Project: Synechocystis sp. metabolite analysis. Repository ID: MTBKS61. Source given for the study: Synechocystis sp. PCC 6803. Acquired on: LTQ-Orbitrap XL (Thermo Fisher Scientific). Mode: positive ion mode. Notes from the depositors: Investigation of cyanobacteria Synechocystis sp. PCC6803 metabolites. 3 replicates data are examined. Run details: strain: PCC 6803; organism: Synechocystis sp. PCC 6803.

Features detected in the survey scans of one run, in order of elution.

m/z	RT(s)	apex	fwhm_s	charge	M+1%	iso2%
485.1316	1033	9.7e4	15	-	-	-
1392.4511	1033	9.1e4	41	3	212	-
553.2611	1033	8.2e4	77	-	-	-
158.0924	1033	7.7e4	15	-	-	-
919.9445	1033	5.7e4	15	-	-	-
318.0436	1033	5.4e4	19	-	-	-
436.1325	1033	4.8e4	12	-	-	-
1422.7861	1033	4.5e4	47	-	-	-
480.0964	1033	4.4e4	22	-	-	-
1276.7915	1033	4.1e4	15	-	-	-
458.1146	1033	3.8e4	19	-	-	-
614.2221	1033	3.4e4	12	-	-	-
191.0662	1036	2.6e5	21	-	-	-
705.3036	1036	1.6e5	13	1	31	-
1189.6554	1036	1.4e5	37	3	201	-
1190.9922	1036	1.4e5	38	-	-	-
1045.0916	1036	9.1e4	27	-	-	-
1400.4475	1036	6.5e4	40	-	-	-
1394.4559	1036	5.9e4	25	-	-	-
159.0801	1036	5.2e4	15	-	-	-
615.4035	1036	4.6e4	82	-	-	-
548.2693	1036	4.1e4	36	-	-	-
1600.6476	1036	4.0e4	22	1	57	-
176.0902	1036	4.0e4	19	-	-	-
176.1160	1036	3.5e4	15	-	-	-
283.0188	1040	2.3e5	36	-	-	-
305.0007	1040	9.5e4	41	-	-	-
568.1638	1040	8.8e4	16	-	-	-
1044.8410	1040	8.2e4	18	2	112	-
1089.3482	1040	6.2e4	14	1	58	-
222.0972	1040	5.8e4	20	-	-	-
1045.5932	1040	4.8e4	25	-	-	-
1190.6581	1043	2.3e5	47	-	-	-
1066.3400	1043	1.3e5	16	-	-	-
1066.5907	1043	7.1e4	48	-	-	-
274.9902	1043	5.1e4	43	-	-	-
194.1022	1043	4.3e4	24	-	-	-
1361.7627	1043	3.6e4	49	-	-	-
721.2634	1046	1.9e5	15	1	21	-
765.2274	1046	5.2e4	10	-	-	-
1401.1175	1046	4.3e4	18	-	-	-
1097.3508	1046	4.1e4	10	-	-	-
320.9747	1046	3.8e4	36	-	-	-
229.1410	1048	1.9e5	506	-	-	-
1075.3688	1048	1.5e5	13	1	39	-
1420.7829	1048	5.8e4	63	3	229	-
810.4409	1048	3.8e4	65	2	77	-
1171.2528	1048	3.5e4	8	-	-	-
348.0702	1049	2.5e5	35	1	11	-
1128.2919	1049	1.2e5	17	-	-	-
1149.2721	1049	8.6e4	21	-	-	-
1063.0931	1049	7.9e4	34	-	-	-
1074.0867	1049	7.2e4	70	1	59	-
295.0957	1049	6.5e4	19	-	-	-
874.4440	1049	4.4e4	88	-	-	-
591.1350	1051	2.6e5	76	1	20	-
1157.2746	1051	2.2e5	57	-	-	-
1421.7853	1051	1.5e5	41	-	-	-
628.0875	1051	1.5e5	64	-	-	-
776.1871	1051	1.1e5	27	-	-	-
1431.7800	1051	1.1e5	61	-	-	-
1394.1227	1051	1.1e5	39	-	-	-
584.1428	1051	9.3e4	13	-	-	-
1422.1200	1051	9.2e4	54	-	-	-
1650.4676	1051	9.1e4	25	1	85	44
1173.2480	1051	8.1e4	33	-	-	-
309.1307	1051	7.3e4	21	-	-	-
1646.8564	1051	6.6e4	53	-	-	-
571.1575	1051	5.4e4	46	-	-	-
893.2309	1051	5.2e4	27	-	-	-
1381.8906	1051	4.5e4	9	2	129	-
1672.4497	1051	4.4e4	29	-	-	-
710.0903	1051	4.2e4	12	-	-	-
952.3867	1051	4.1e4	24	-	-	-
236.1777	1051	3.8e4	186	-	-	-
1621.8287	1051	3.6e4	127	-	-	-
855.1963	1051	3.3e4	15	-	-	-
1098.3184	1053	2.3e5	23	2	91	-
1151.2660	1053	9.8e4	29	1	48	-
1093.9863	1053	9.7e4	76	-	-	-
546.0993	1053	9.6e4	27	-	-	-
1109.3097	1053	8.4e4	11	2	70	-
546.2410	1053	7.9e4	34	-	-	-
356.1199	1053	6.4e4	120	-	-	-
1575.1744	1053	6.0e4	7	-	-	-
547.1374	1053	5.3e4	38	-	-	-
682.2244	1053	5.2e4	27	-	-	-
547.2058	1053	5.1e4	20	-	-	-
974.3689	1053	4.9e4	19	-	-	-
282.2215	1053	3.8e4	29	-	-	-
1065.8388	1053	3.3e4	48	-	-	-
1370.8985	1055	1.2e5	23	2	164	-
546.2285	1055	1.2e5	27	-	-	-
194.0671	1055	8.7e4	21	-	-	-
1066.0893	1055	7.4e4	30	-	-	-
790.2025	1055	5.6e4	27	-	-	-
546.0786	1055	5.4e4	40	-	-	-
546.2810	1055	4.8e4	18	-	-	-
546.2954	1055	4.2e4	27	-	-	-
1393.8815	1055	4.1e4	22	-	-	-
1267.8272	1055	4.1e4	18	-	-	-
1367.0681	1055	3.8e4	31	-	-	-
546.3015	1055	3.7e4	47	-	-	-
1105.8099	1055	3.3e4	9	-	-	-
1062.3414	1057	2.3e5	33	1	17	-
1129.2840	1057	1.7e5	29	1	40	32
1154.4414	1057	1.5e5	47	-	-	-
304.1138	1057	1.4e5	17	-	-	-
1062.8425	1057	1.3e5	41	-	-	-
1124.3018	1057	1.0e5	31	2	85	-
916.2793	1057	9.8e4	44	1	42	-
1647.8598	1057	9.2e4	42	-	-	-
1385.8903	1057	8.0e4	14	2	116	-
1639.4984	1057	7.5e4	20	-	-	-
301.0487	1057	7.5e4	40	-	-	-
163.0713	1057	7.4e4	20	-	-	-
1357.0798	1057	7.2e4	31	-	-	-
837.7214	1057	6.6e4	23	-	-	-
1066.8408	1057	6.5e4	30	-	-	-
1396.8820	1057	6.2e4	33	2	104	-
565.6426	1057	6.2e4	36	-	-	-
1198.6317	1057	6.2e4	16	2	121	-
1387.3946	1057	5.7e4	22	-	-	-
1643.4788	1057	5.7e4	18	2	100	-
851.2907	1057	5.4e4	18	-	-	-
1351.3587	1057	5.2e4	57	1	57	-
1724.4166	1057	4.9e4	46	-	-	-
1629.1591	1057	4.8e4	36	-	-	-
1221.8446	1057	4.7e4	29	2	80	-
1140.3169	1057	4.7e4	27	2	111	-
847.2243	1057	4.6e4	34	-	-	-
1152.8691	1057	4.4e4	16	-	-	-
1597.5045	1057	4.1e4	13	3	145	-
777.1906	1057	4.0e4	20	-	-	-
1718.4104	1057	3.4e4	13	1	92	-
1120.8016	1057	3.4e4	16	2	173	-
1195.2301	1057	3.3e4	57	-	-	-
1102.3194	1058	2.6e5	25	2	77	-
276.1189	1058	2.6e5	16	1	13	-
546.2105	1058	2.0e5	31	1	14	-
681.2209	1058	1.9e5	29	-	-	-
547.1537	1058	1.8e5	29	-	-	-
1636.9906	1058	1.7e5	20	2	256	-
1113.8121	1058	1.7e5	29	-	-	-
591.2255	1058	9.8e4	44	1	36	-
1702.4345	1058	8.8e4	44	-	-	-
1152.3672	1058	7.9e4	16	-	-	-
1094.9889	1058	7.5e4	49	-	-	-
568.1708	1058	7.2e4	42	-	-	-
600.0873	1058	6.8e4	33	-	-	-
1110.8069	1058	6.6e4	22	-	-	-
1198.8826	1058	6.3e4	34	-	-	-
1647.4792	1058	5.8e4	20	2	119	-
1162.8569	1058	5.7e4	22	2	109	-
568.1241	1058	5.5e4	11	-	-	-
547.2103	1058	5.3e4	16	-	-	-
1382.8915	1058	4.8e4	14	-	-	-
1145.2469	1058	4.3e4	33	-	-	-
1909.5702	1058	4.0e4	14	-	-	-
1405.3716	1058	3.8e4	20	-	-	-
1143.7807	1058	3.6e4	9	-	-	-
1658.4709	1060	2.3e5	25	1	76	44
546.1252	1060	1.9e5	22	1	26	-
1062.5921	1060	1.6e5	49	-	-	-
546.2198	1060	1.2e5	33	-	-	-
249.0716	1060	1.1e5	18	-	-	-
1374.8990	1060	1.1e5	25	2	175	-
1132.3902	1060	7.5e4	18	1	60	-
1084.9999	1060	7.3e4	42	-	-	-
1424.4470	1060	6.9e4	23	-	-	-
546.2448	1060	6.8e4	36	-	-	-
1135.7938	1060	6.6e4	25	-	-	-
1408.3748	1060	5.0e4	27	-	-	-
545.9952	1060	4.8e4	22	-	-	-
1394.3818	1060	4.2e4	14	-	-	-
1132.7909	1060	4.1e4	16	-	-	-
546.1961	1062	2.2e5	36	-	-	-
284.5721	1062	1.4e5	61	2	22	-
565.1409	1062	1.4e5	31	-	-	-
1355.5756	1062	1.2e5	29	2	125	-
573.1270	1062	1.0e5	33	2	52	-
1680.4527	1062	8.3e4	29	1	94	-
587.2292	1062	8.0e4	16	-	-	-
1074.3373	1062	7.8e4	65	-	-	-
546.2335	1062	7.3e4	51	-	-	-
546.0913	1062	7.2e4	11	-	-	-
1397.8844	1062	5.0e4	23	-	-	-
546.0726	1062	4.9e4	29	-	-	-
1212.4025	1062	4.8e4	27	-	-	-
1423.1142	1062	4.8e4	45	3	132	-
546.0266	1062	4.2e4	36	3	67	-
825.2631	1062	4.0e4	14	-	-	-
630.1201	1062	3.9e4	74	-	-	-
546.2908	1062	3.9e4	22	-	-	-
1366.5667	1062	3.7e4	20	-	-	-
1108.3298	1062	3.4e4	20	-	-	-
546.0038	1062	3.3e4	20	3	147	-
546.2040	1064	2.0e5	20	-	-	-
811.2842	1064	2.0e5	20	1	29	-
293.0625	1064	8.5e4	44	-	-	-
1432.7822	1064	8.4e4	27	-	-	-
1155.4449	1064	7.9e4	53	1	49	-
1151.8657	1064	7.8e4	20	-	-	-
1125.3051	1064	5.9e4	25	-	-	-
609.2115	1064	5.8e4	16	-	-	-
1110.3086	1064	5.5e4	33	-	-	-
546.2654	1064	5.0e4	46	-	-	-
546.3087	1064	5.0e4	29	-	-	-
1910.0713	1064	4.5e4	22	-	-	-
1114.8154	1064	4.2e4	29	-	-	-
546.0190	1064	4.0e4	33	3	71	-
1223.7733	1064	3.9e4	29	-	-	-
305.1454	1066	1.7e5	16	-	-	-
546.1302	1066	1.7e5	47	-	-	-
1100.3341	1066	1.2e5	11	2	95	-
546.1107	1066	1.1e5	38	-	-	-
194.0673	1066	7.7e4	58	-	-	-
1690.9619	1066	7.6e4	40	-	-	-
1691.4651	1066	5.9e4	18	-	-	-
557.1521	1066	5.8e4	34	-	-	-
373.1715	1066	5.8e4	14	-	-	-
1455.4372	1066	4.9e4	11	-	-	-
1086.1067	1066	4.7e4	20	-	-	-
1628.6581	1066	4.7e4	34	-	-	-
546.0622	1066	4.4e4	25	-	-	-
1417.7892	1066	3.5e4	45	-	-	-
1062.0905	1067	2.1e5	16	-	-	-
1131.3209	1067	1.2e5	13	1	49	-
845.7335	1067	1.2e5	34	2	77	-
845.7072	1067	6.0e4	23	-	-	-
1372.9124	1067	5.9e4	23	2	136	-
845.4830	1067	5.9e4	42	-	-	-
1376.4047	1067	5.5e4	25	-	-	-
1123.3187	1067	4.9e4	14	-	-	-
546.2756	1067	4.7e4	31	-	-	-
1648.8621	1067	4.0e4	31	-	-	-
1153.3032	1067	3.7e4	11	-	-	-
586.1600	1069	2.6e5	18	1	26	-
1432.4485	1069	1.4e5	24	-	-	-
845.9844	1069	1.1e5	36	-	-	-
608.1420	1069	5.9e4	11	-	-	-
838.2234	1069	5.9e4	22	-	-	-
568.1291	1069	5.8e4	46	-	-	-
846.4855	1069	5.5e4	40	-	-	-
1222.7699	1069	5.2e4	25	-	-	-
685.2523	1069	4.8e4	9	-	-	-
1654.5010	1069	4.5e4	11	-	-	-
194.0642	1069	4.2e4	26	-	-	-
204.0866	1069	4.1e4	60	-	-	-
1352.3615	1069	3.6e4	24	-	-	-
1126.9752	1071	2.4e5	44	3	183	-
1432.1144	1071	1.3e5	58	1	32	-
1415.4507	1071	1.3e5	44	-	-	-
1061.8400	1071	8.0e4	44	-	-	-
1417.4552	1071	6.7e4	18	-	-	-
1703.4374	1071	6.2e4	36	-	-	-
895.2779	1071	4.7e4	18	-	-	-
810.3785	1071	4.2e4	121	-	-	-
1689.9598	1071	4.1e4	20	2	204	-
1073.8363	1071	4.0e4	26	-	-	-
176.0530	1071	4.0e4	22	-	-	-
1255.2515	1071	3.5e4	29	-	-	-
1105.4783	1073	5.9e4	28	-	-	-
547.1911	1075	1.0e5	46	-	-	-
1070.3389	1075	7.0e4	48	-	-	-
599.0791	1075	4.8e4	55	-	-	-
546.0472	1075	4.5e4	46	-	-	-
1431.4454	1076	5.5e4	96	-	-	-
292.1138	1078	1.6e5	18	-	-	-
1074.5881	1078	8.5e4	36	-	-	-
1427.1168	1080	1.4e5	47	-	-	-
1233.2697	1080	5.2e4	53	-	-	-
710.0906	1080	4.5e4	50	-	-	-
530.2081	1082	1.8e5	15	1	21	-
1094.4877	1082	1.1e5	59	-	-	-
546.2277	1082	9.8e4	18	1	23	-
1179.2563	1082	9.3e4	63	1	38	-
688.1085	1082	9.1e4	54	-	-	-
1158.2777	1082	8.1e4	63	-	-	-
198.0621	1082	8.0e4	33	-	-	-
257.1623	1082	7.1e4	97	-	-	-
1074.8388	1082	5.8e4	46	-	-	-
696.0750	1082	5.6e4	71	-	-	-
1070.8400	1082	4.5e4	66	-	-	-
1097.3508	1082	4.1e4	13	-	-	-
1394.1235	1082	3.4e4	15	-	-	-
1201.2379	1082	3.3e4	44	-	-	-
1426.7826	1084	1.6e5	53	-	-	-
552.1896	1084	1.5e5	15	1	29	-
1075.3686	1084	1.1e5	17	1	57	-
1104.9773	1084	5.3e4	44	1	76	-
338.0746	1084	4.6e4	22	-	-	-
457.1420	1084	4.4e4	15	-	-	-
1126.6383	1084	3.9e4	35	-	-	-
547.1276	1084	3.8e4	22	-	-	-
190.0822	1084	3.7e4	15	-	-	-
1427.4510	1086	8.5e4	48	-	-	-
546.0967	1086	6.0e4	15	-	-	-
1793.4811	1086	3.8e4	36	-	-	-
207.0975	1088	2.2e5	15	-	-	-
1196.3239	1088	1.5e5	38	-	-	-
1196.6578	1088	8.2e4	36	-	-	-
1070.0881	1088	6.0e4	33	-	-	-
829.8938	1088	5.9e4	79	-	-	-
1196.9917	1088	5.6e4	28	-	-	-
319.1246	1088	5.5e4	15	-	-	-
1792.9784	1088	3.9e4	30	-	-	-
547.1948	1089	5.6e4	22	-	-	-
1138.3059	1091	4.4e4	65	-	-	-
1079.0884	1091	4.0e4	42	-	-	-
1423.4476	1091	3.4e4	28	-	-	-
836.2081	1093	1.7e5	42	1	34	-
1078.8375	1093	7.7e4	23	-	-	-
668.2365	1093	3.7e4	15	-	-	-
764.0625	1093	3.4e4	51	-	-	-
320.1087	1093	3.4e4	17	-	-	-
1070.5897	1095	6.5e4	59	-	-	-
291.0474	1095	6.4e4	79	-	-	-
680.1010	1097	1.6e5	61	-	-	-
828.1796	1097	9.7e4	71	1	43	-
850.1615	1097	9.4e4	60	1	29	-
332.0752	1097	9.3e4	35	-	-	-
1205.9848	1097	9.1e4	35	3	111	-
1426.1136	1097	6.0e4	55	3	185	-
431.1671	1097	4.5e4	19	-	-	-
174.9380	1097	4.2e4	55	-	-	-
609.2118	1097	3.7e4	21	-	-	-
1195.9898	1099	2.6e5	44	-	-	-
546.1296	1099	7.4e4	19	-	-	-
587.2292	1099	5.8e4	15	-	-	-
216.0978	1099	4.8e4	17	-	-	-
816.0760	1099	3.6e4	52	-	-	-
598.1837	1101	2.1e5	19	1	24	-
1194.9874	1101	1.7e5	40	3	179	-
335.0113	1101	6.8e4	45	-	-	-
547.1954	1101	4.5e4	36	-	-	-
245.1148	1101	4.2e4	81	-	-	-
273.0369	1103	2.2e5	56	-	-	-
748.0885	1103	7.3e4	62	-	-	-
858.1901	1103	5.7e4	41	-	-	-
1444.7720	1103	4.8e4	19	-	-	-
261.1307	1103	4.1e4	372	-	-	-
1442.1078	1103	3.6e4	22	-	-	-
1437.1114	1104	2.1e5	50	1	76	-
1437.7799	1104	2.0e5	50	1	28	-
1078.5869	1104	1.2e5	39	-	-	-
1758.6687	1104	1.0e5	23	1	76	37
1230.5350	1104	5.1e4	20	1	49	-
880.1721	1104	4.0e4	36	-	-	-
378.0443	1104	3.8e4	61	-	-	-
681.1045	1104	3.5e4	48	-	-	-
313.0293	1106	1.7e5	54	-	-	-
1438.4485	1106	8.6e4	40	-	-	-
415.1972	1106	7.4e4	36	-	-	-
273.1362	1106	5.5e4	72	-	-	-
546.2180	1106	5.3e4	31	-	-	-
1206.9878	1106	4.6e4	39	-	-	-
1445.1070	1106	3.6e4	42	-	-	-
954.3661	1106	3.4e4	12	-	-	-
550.1623	1106	3.4e4	16	-	-	-
1205.6505	1108	4.7e4	45	-	-	-
1078.0855	1110	1.1e5	40	-	-	-
1206.6528	1110	7.8e4	42	-	-	-
1443.1115	1110	4.8e4	48	-	-	-
235.1746	1110	4.8e4	37	-	-	-
1437.4458	1112	2.5e5	53	-	-	-
1078.3363	1112	1.1e5	45	-	-	-
508.1884	1112	5.8e4	17	-	-	-
1077.8347	1112	5.1e4	58	-	-	-
188.0666	1112	4.8e4	14	-	-	-
294.9387	1112	4.0e4	51	-	-	-
797.2686	1114	6.6e4	13	-	-	-
236.9980	1114	4.0e4	60	-	-	-
1080.2181	1114	3.3e4	36	-	-	-
158.9640	1117	2.3e5	60	-	-	-
497.1612	1117	1.9e5	13	1	18	-
832.8980	1117	9.7e4	65	-	-	-
845.3060	1117	8.5e4	22	1	43	-
242.9253	1117	5.9e4	53	-	-	-
909.2258	1117	5.8e4	33	-	-	-
296.0715	1117	4.4e4	15	-	-	-
519.1432	1117	4.3e4	11	-	-	-
900.9918	1117	4.2e4	38	-	-	-
319.1246	1119	6.7e4	16	-	-	-
617.2398	1119	6.3e4	18	-	-	-
248.0876	1119	5.7e4	23	-	-	-
639.2218	1119	5.5e4	16	-	-	-
1442.7774	1121	4.9e4	49	-	-	-
550.1181	1121	3.4e4	14	-	-	-
340.0807	1124	1.3e5	31	-	-	-
810.3798	1124	3.7e4	57	2	87	-
226.9514	1126	1.6e5	50	-	-	-
386.0470	1126	1.1e5	42	-	-	-
849.4819	1126	9.2e4	43	-	-	-
1200.3193	1126	7.9e4	25	3	178	-
510.2292	1126	7.2e4	17	-	-	-
1139.9684	1126	6.3e4	29	-	-	-
262.1032	1126	5.8e4	19	-	-	-
338.0651	1126	5.3e4	29	-	-	-
454.1487	1126	5.1e4	38	-	-	-
